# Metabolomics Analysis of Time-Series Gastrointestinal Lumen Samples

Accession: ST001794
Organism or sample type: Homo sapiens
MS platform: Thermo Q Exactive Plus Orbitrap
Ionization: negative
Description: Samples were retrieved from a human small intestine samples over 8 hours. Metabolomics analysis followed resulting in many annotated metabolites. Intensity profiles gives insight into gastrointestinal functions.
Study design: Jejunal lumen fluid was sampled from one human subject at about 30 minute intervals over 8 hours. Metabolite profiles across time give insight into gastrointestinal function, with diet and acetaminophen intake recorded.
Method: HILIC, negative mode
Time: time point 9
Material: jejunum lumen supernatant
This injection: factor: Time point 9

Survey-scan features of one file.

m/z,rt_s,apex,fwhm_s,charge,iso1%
325.1830,175,4.2e5,7,1,19
251.0114,175,3.8e5,4,2,18
297.1519,175,1.8e5,7,-,-
117.9270,175,1.7e5,8,-,-
232.9303,175,1.6e5,15,1,28
201.0754,175,1.3e5,6,-,-
243.0141,175,1.2e5,4,-,-
221.0444,175,1.1e5,16,-,-
98.9052,175,1.1e5,7,-,-
462.3209,175,1.0e5,6,-,-
173.0804,175,9.3e4,7,-,-
88.0388,175,7.4e4,4,-,-
245.0115,176,2.0e5,5,2,20
186.0757,176,1.2e5,4,-,-
185.0441,176,9.6e4,8,-,-
251.0548,176,8.2e4,8,-,-
220.9748,176,7.5e4,7,-,-
225.0393,176,2.2e5,7,1,10
265.1470,176,2.1e5,8,1,11
211.0599,176,1.9e5,9,-,-
117.0176,176,1.8e5,8,-,-
259.0167,176,1.8e5,4,2,28
102.9303,176,1.1e5,120,-,-
132.9946,176,1.1e5,6,-,-
171.0647,176,9.9e4,6,-,-
367.1020,176,9.6e4,11,-,-
293.0657,176,7.7e4,11,-,-
112.9976,176,7.5e4,7,-,-
112.9840,177,5.8e5,12,-,-
183.0649,177,3.4e5,6,1,9
184.0601,177,2.8e5,4,-,-
145.0490,177,1.8e5,7,-,-
245.0656,177,1.6e5,6,-,-
188.0915,177,1.6e5,6,-,-
266.0168,177,1.5e5,6,-,-
220.0602,177,1.5e5,7,-,-
223.0599,177,1.3e5,9,-,-
255.1128,177,1.1e5,8,-,-
145.9220,177,1.1e5,131,-,-
154.9970,177,1.0e5,9,-,-
